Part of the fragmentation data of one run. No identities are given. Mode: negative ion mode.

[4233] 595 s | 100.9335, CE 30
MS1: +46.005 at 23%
Peak m/z: 63.7231, 70.3779, 90.5256, 91.7040, 100.9334
int: 82, 86, 88, 96, 999

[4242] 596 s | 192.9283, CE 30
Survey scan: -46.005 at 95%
Peak m/z: 74.1633, 90.9339, 131.8250, 140.5475
int: 516, 999, 506, 506

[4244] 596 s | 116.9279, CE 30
Peak m/z: 70.3241, 99.9259, 116.9278
int: 13, 272, 999

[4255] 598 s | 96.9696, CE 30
Peak m/z: 78.9592, 96.9697
int: 999, 98

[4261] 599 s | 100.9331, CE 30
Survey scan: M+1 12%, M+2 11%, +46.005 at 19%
Peak m/z: 70.5497, 100.9333
int: 101, 999

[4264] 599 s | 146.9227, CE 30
Peak m/z: 56.0230, 68.9959, 90.9338, 91.9316
int: 643, 823, 934, 999

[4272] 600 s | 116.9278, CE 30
Peak m/z: 73.0297, 99.9258, 116.9279
int: 17, 241, 999

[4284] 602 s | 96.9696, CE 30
Peak m/z: 78.9591, 96.9696
int: 999, 104

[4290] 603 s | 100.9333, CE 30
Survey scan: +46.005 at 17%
Peak m/z: 50.1857, 63.2105, 66.5102, 87.6382, 100.9335
int: 62, 75, 65, 63, 999

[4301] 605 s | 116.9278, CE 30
Peak m/z: 54.2739, 59.2377, 99.9259, 116.9278
int: 14, 13, 251, 999

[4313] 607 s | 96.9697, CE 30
Peak m/z: 78.9591, 96.9697
int: 999, 103

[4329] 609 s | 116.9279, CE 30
Peak m/z: 54.5736, 59.3212, 76.7829, 99.9258, 116.9277
int: 12, 10, 10, 238, 999

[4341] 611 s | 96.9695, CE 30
Peak m/z: 78.9591, 96.9696
int: 999, 95

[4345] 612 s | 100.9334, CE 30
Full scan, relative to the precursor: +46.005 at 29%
Peak m/z: 59.1491, 67.8606, 87.7652, 100.9332
int: 112, 127, 108, 999

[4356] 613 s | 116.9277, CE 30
Peak m/z: 56.7766, 58.1118, 66.4100, 74.6584, 86.2228, 99.9257, 105.2912, 116.9277
int: 11, 12, 11, 11, 11, 238, 12, 999

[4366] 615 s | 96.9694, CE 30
Peak m/z: 78.9590, 96.9695
int: 999, 103

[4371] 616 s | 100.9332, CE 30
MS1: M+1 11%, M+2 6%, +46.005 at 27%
Peak m/z: 52.7781, 55.2358, 57.5864, 62.6350, 98.3851, 100.9333
int: 91, 88, 95, 93, 94, 999

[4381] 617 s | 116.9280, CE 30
Peak m/z: 59.0134, 76.0082, 99.9258, 116.9278
int: 14, 10, 231, 999

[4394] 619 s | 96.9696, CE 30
Peak m/z: 78.9591, 96.9696
int: 999, 104

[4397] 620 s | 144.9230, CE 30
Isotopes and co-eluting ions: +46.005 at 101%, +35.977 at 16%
Peak m/z: 50.0038, 57.0113, 94.9400, 104.9950
int: 759, 893, 812, 999

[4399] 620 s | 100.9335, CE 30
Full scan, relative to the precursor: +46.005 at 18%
Peak m/z: 85.6593, 87.2588, 98.5832, 100.9333
int: 75, 77, 85, 999

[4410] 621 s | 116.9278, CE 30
Peak m/z: 60.5018, 74.2283, 77.2391, 99.9258, 104.9858, 116.9278
int: 13, 15, 13, 262, 310, 999

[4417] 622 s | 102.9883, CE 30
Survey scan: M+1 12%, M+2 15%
Peak m/z: 54.9146, 60.4523, 61.7149, 76.3245
int: 815, 999, 886, 942

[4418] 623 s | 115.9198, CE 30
Peak m/z: 65.0146, 89.0148, 99.9260, 99.9330, 102.9884, 103.9893, 104.9860, 114.0475, 115.9201
int: 62, 107, 184, 43, 82, 999, 66, 54, 91

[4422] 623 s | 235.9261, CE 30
Peak m/z: 50.0939, 74.8048, 90.1198, 103.9203, 111.4209, 131.2040, 172.1948
int: 358, 386, 469, 999, 442, 482, 516

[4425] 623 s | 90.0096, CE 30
Peak m/z: 70.8412, 71.6311, 90.0097
int: 56, 44, 999

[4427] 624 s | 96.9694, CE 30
Peak m/z: 78.9589, 79.9572
int: 999, 328

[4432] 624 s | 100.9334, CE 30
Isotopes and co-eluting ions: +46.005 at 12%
Peak m/z: 57.9846, 100.9335
int: 49, 999

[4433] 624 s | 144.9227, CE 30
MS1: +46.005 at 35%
Peak m/z: 72.0822, 78.8926, 79.8823, 94.9700, 109.0766, 110.0118, 115.9203, 120.0968, 131.0117, 134.9628
int: 759, 976, 931, 821, 867, 931, 999, 787, 770, 826

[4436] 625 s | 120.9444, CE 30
Peak m/z: 91.0708, 94.0297, 96.9603, 101.8657
int: 468, 486, 999, 413

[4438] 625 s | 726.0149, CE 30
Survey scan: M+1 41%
Peak m/z: 96.9601, 100.8507, 198.9054, 303.3491, 410.3643, 424.9649, 442.9767, 504.9204, 522.9323, 632.0314
int: 217, 141, 149, 287, 143, 172, 280, 327, 999, 177

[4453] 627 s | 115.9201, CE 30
Peak m/z: 65.0145, 87.9952, 89.0145, 99.9258, 102.9884, 103.9894, 115.9196
int: 58, 62, 157, 353, 125, 999, 124

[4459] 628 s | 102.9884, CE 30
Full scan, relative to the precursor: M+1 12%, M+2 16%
Peak m/z: 51.8188, 54.8059, 56.8029, 57.2148, 67.0947, 69.6053, 90.7026, 92.3406
int: 738, 842, 749, 710, 759, 999, 833, 855

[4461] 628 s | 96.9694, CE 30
Peak m/z: 78.9589, 79.9573
int: 999, 301

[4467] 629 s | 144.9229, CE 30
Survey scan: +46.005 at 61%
Peak m/z: 96.9911, 97.0532
int: 999, 845

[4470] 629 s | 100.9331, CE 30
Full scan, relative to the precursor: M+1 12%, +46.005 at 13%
Peak m/z: 61.7484, 73.4454, 84.7330, 100.9334
int: 61, 69, 70, 999

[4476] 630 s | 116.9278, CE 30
Peak m/z: 61.4566, 62.8446, 99.9256, 104.5879, 104.9855, 116.9276
int: 11, 11, 257, 10, 85, 999

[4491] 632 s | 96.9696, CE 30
Peak m/z: 78.9590, 79.9573
int: 999, 56

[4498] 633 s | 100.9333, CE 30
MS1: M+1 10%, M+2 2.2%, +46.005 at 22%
Peak m/z: 56.8284, 65.4770, 70.6838, 79.9768, 83.5743, 91.2306, 100.9333
int: 112, 113, 128, 117, 124, 110, 999

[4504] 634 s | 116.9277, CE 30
Peak m/z: 62.4825, 74.1195, 82.4697, 99.9258, 104.9855, 116.9277
int: 11, 11, 11, 249, 26, 999

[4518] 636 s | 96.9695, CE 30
Peak m/z: 78.9591, 96.9696
int: 999, 98

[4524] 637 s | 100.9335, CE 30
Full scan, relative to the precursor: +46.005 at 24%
Peak m/z: 66.7760, 100.9332
int: 89, 999

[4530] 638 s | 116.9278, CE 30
Peak m/z: 63.2912, 99.9257, 116.9277
int: 15, 245, 999

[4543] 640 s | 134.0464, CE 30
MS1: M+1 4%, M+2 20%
Peak m/z: 50.3742, 75.1316, 77.5145, 107.0362, 111.6675, 134.0464
int: 62, 73, 58, 205, 68, 999

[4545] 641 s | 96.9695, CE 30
Peak m/z: 78.9591, 96.9696
int: 999, 98

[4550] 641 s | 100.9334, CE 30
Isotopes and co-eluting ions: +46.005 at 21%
Peak m/z: 55.0331, 57.0804, 100.9335
int: 94, 106, 999

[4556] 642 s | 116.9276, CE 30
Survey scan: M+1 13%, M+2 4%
Peak m/z: 50.4637, 73.6306, 85.8579, 90.1015, 99.9258, 116.9277
int: 12, 16, 12, 14, 257, 999

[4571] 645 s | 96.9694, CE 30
Peak m/z: 78.9590, 96.9695
int: 999, 104

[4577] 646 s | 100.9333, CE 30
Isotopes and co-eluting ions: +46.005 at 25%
Peak m/z: 50.1012, 52.4620, 62.6793, 65.4088, 71.3603, 80.2526, 100.9333
int: 98, 102, 108, 117, 134, 115, 999

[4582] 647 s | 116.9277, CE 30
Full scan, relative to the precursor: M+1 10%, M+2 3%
Peak m/z: 83.5173, 99.9260, 106.0044, 106.1627, 116.9279
int: 17, 239, 16, 16, 999

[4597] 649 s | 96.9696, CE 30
Peak m/z: 78.9590, 96.9694
int: 999, 103

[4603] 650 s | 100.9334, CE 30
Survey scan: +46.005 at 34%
Peak m/z: 73.1577, 73.5199, 96.1391, 100.9336
int: 129, 147, 135, 999

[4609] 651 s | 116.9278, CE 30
Peak m/z: 90.0231, 99.9256, 116.9277
int: 15, 235, 999

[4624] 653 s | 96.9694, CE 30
Peak m/z: 78.9591, 96.9696
int: 999, 100

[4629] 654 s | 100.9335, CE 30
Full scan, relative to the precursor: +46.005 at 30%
Peak m/z: 75.1784, 75.2924, 77.8445, 100.9333
int: 122, 145, 131, 999

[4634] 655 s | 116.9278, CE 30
Peak m/z: 54.0690, 99.9259, 103.0035, 116.9279
int: 16, 238, 18, 999

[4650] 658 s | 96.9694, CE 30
Peak m/z: 78.9590, 96.9695
int: 999, 105

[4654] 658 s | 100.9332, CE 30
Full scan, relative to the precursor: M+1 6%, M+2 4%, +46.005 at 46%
Peak m/z: 65.4257, 67.4531, 81.0267, 100.9334
int: 138, 129, 144, 999

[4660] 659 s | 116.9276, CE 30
Peak m/z: 99.9257, 101.1048, 116.9277
int: 269, 17, 999

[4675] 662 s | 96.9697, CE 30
Peak m/z: 78.9590, 96.9695
int: 999, 103

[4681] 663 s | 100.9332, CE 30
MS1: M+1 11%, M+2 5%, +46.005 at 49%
Peak m/z: 99.9260, 100.9333
int: 999, 803

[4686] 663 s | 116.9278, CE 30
Peak m/z: 56.5334, 60.9363, 61.4334, 62.6191, 71.6143, 99.9258, 116.9278
int: 16, 14, 18, 15, 18, 238, 999

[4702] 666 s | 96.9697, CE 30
Peak m/z: 78.9591, 96.9696
int: 999, 100

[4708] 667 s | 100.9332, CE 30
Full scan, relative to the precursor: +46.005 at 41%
Peak m/z: 53.2508, 65.4509, 65.7663, 83.6457, 100.9333
int: 128, 148, 122, 144, 999

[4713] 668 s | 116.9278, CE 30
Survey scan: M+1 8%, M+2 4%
Peak m/z: 57.9373, 99.9258, 116.9277
int: 21, 258, 999

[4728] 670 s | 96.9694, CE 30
Peak m/z: 78.9591, 96.9696
int: 999, 108

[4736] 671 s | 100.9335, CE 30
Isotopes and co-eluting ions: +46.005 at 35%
Peak m/z: 56.3215, 58.2094, 64.4152, 70.6524, 89.0047, 100.9334
int: 151, 192, 148, 170, 154, 999

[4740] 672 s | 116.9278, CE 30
Peak m/z: 73.8918, 82.3289, 84.2352, 99.9257, 116.9278
int: 23, 20, 20, 282, 999

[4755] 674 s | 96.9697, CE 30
Peak m/z: 78.9590, 96.9695
int: 999, 99

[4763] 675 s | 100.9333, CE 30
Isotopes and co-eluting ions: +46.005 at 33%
Peak m/z: 66.7380, 80.1599, 100.9329
int: 153, 167, 999

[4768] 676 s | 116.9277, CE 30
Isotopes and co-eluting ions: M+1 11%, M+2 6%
Peak m/z: 50.4311, 73.9448, 99.9257, 106.7090, 116.9277
int: 18, 19, 275, 18, 999

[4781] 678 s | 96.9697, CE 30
Peak m/z: 78.9591, 96.9696
int: 999, 94

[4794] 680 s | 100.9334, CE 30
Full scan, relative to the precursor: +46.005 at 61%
Peak m/z: 50.2188, 58.4524, 63.0439, 82.6202, 100.9336
int: 164, 159, 165, 157, 999

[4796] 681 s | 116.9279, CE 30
Peak m/z: 50.3618, 53.6719, 54.6841, 56.8971, 74.1326, 90.5304, 95.8381, 99.9257, 116.9278
int: 15, 14, 17, 15, 17, 17, 19, 205, 999

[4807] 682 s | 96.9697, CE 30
Peak m/z: 78.9590, 96.9695
int: 999, 104

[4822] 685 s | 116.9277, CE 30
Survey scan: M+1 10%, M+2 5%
Peak m/z: 54.6960, 59.4510, 70.4130, 86.4789, 91.6967, 99.9256, 116.9276
int: 23, 19, 17, 17, 17, 259, 999

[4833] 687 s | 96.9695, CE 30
Peak m/z: 78.9589, 96.9694
int: 999, 100

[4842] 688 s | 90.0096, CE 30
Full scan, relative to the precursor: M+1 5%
Peak m/z: 50.2872, 54.9154, 55.8757, 59.4087, 59.8627, 70.3574, 74.9014, 90.0097
int: 29, 27, 29, 30, 28, 33, 31, 999

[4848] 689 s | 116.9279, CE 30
Peak m/z: 73.5223, 83.8472, 86.4853, 99.9257, 105.0561, 116.9278
int: 20, 19, 20, 244, 18, 999

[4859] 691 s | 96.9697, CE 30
Peak m/z: 78.9592, 96.9697
int: 999, 101

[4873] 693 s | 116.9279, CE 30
Peak m/z: 86.4119, 99.9258, 108.8937, 110.5643, 116.9277
int: 19, 258, 21, 17, 999

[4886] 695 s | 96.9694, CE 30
Peak m/z: 78.9589, 96.9695
int: 999, 100

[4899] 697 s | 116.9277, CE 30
Peak m/z: 53.0342, 53.9023, 99.9258, 116.9279
int: 18, 18, 241, 999

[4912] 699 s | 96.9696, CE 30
Peak m/z: 78.9590, 96.9695
int: 999, 100

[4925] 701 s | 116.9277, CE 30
Peak m/z: 94.2718, 97.4289, 99.9258, 116.9277
int: 20, 19, 248, 999

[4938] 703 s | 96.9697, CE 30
Peak m/z: 78.9591, 96.9697
int: 999, 94

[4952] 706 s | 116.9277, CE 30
Peak m/z: 53.6786, 56.4842, 64.8654, 99.8003, 99.9257, 116.9277
int: 15, 17, 20, 20, 251, 999

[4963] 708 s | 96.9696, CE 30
Peak m/z: 78.9590, 96.9695
int: 999, 106

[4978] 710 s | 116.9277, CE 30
Peak m/z: 73.8014, 86.5204, 91.5347, 99.9260, 116.9279
int: 20, 19, 21, 261, 999

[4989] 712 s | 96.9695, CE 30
Peak m/z: 78.9589, 96.9694
int: 999, 103

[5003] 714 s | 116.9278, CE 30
Peak m/z: 54.4962, 67.8343, 99.9260, 105.1703, 116.9279
int: 15, 17, 244, 20, 999

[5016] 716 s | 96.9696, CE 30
Peak m/z: 78.9590, 96.9696
int: 999, 97

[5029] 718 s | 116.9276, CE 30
Peak m/z: 64.9785, 94.8615, 99.9257, 116.9277
int: 18, 20, 238, 999

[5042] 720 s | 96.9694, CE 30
Peak m/z: 78.9591, 96.9696
int: 999, 99

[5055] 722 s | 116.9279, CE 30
Peak m/z: 64.0595, 72.9485, 99.9258, 116.9278
int: 16, 17, 229, 999

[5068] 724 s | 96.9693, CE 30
Peak m/z: 78.9591, 96.9696
int: 999, 102

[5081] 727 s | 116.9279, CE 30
Peak m/z: 55.7356, 83.6400, 99.9258, 100.4368, 116.9278
int: 16, 17, 286, 17, 999

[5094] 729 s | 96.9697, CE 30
Peak m/z: 78.9589, 96.9695
int: 999, 98

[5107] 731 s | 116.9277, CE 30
Peak m/z: 65.5539, 86.8697, 99.9258, 116.9278
int: 17, 17, 240, 999

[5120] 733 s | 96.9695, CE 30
Peak m/z: 78.9591, 96.9697
int: 999, 99

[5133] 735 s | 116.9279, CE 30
Peak m/z: 67.0331, 68.6161, 70.7556, 99.9259, 116.9279
int: 17, 17, 19, 261, 999

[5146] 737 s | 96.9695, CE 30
Peak m/z: 78.9591, 96.9697
int: 999, 99

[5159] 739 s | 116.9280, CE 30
Peak m/z: 59.0145, 70.0907, 99.9258, 116.9278
int: 19, 20, 219, 999

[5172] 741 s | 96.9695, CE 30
Peak m/z: 78.9590, 96.9696
int: 999, 100

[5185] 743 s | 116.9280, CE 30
Peak m/z: 61.3162, 65.6397, 81.5187, 99.9258, 116.9279
int: 20, 20, 20, 249, 999

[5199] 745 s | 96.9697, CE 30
Peak m/z: 78.9590, 96.9695
int: 999, 99

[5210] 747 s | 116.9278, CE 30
Peak m/z: 50.4735, 52.8186, 60.8091, 73.6383, 75.7890, 81.8985, 87.1532, 99.9256, 115.3164, 116.9276
int: 25, 22, 21, 18, 22, 21, 20, 243, 21, 999

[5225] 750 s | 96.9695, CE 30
Peak m/z: 78.9590, 96.9695
int: 999, 96

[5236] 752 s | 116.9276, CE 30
Peak m/z: 50.6084, 62.4449, 64.4469, 99.9258, 116.9278
int: 23, 20, 22, 262, 999

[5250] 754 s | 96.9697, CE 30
Peak m/z: 78.9589, 96.9694
int: 999, 104

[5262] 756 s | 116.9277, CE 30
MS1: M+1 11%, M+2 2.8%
Peak m/z: 59.8783, 63.0363, 63.1034, 67.4272, 99.9259, 116.9279
int: 28, 23, 20, 24, 274, 999

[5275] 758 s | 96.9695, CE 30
Peak m/z: 78.9591, 96.9696
int: 999, 102

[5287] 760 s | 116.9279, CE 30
Peak m/z: 56.8953, 88.9495, 99.9257, 116.9278
int: 20, 22, 248, 999

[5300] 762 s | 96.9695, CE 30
Peak m/z: 78.9590, 96.9696
int: 999, 95

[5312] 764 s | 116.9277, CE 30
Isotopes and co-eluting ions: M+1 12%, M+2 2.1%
Peak m/z: 64.5022, 70.7929, 81.5883, 90.9526, 92.2702, 99.9259, 116.9279
int: 26, 26, 24, 25, 25, 259, 999

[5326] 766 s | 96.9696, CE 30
Peak m/z: 78.9591, 96.9697
int: 999, 103

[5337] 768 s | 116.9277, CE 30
Peak m/z: 51.0012, 69.9461, 99.9254, 116.9276
int: 30, 24, 257, 999

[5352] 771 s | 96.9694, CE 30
Peak m/z: 78.9590, 96.9695
int: 999, 100

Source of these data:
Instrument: Thermo Q Exactive HF hybrid Orbitrap
Run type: pooled QC
Run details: material: HEK cells; chromatography: HILIC; XBridge BEH Amide (100 x 2.1mm,2.5um)
Data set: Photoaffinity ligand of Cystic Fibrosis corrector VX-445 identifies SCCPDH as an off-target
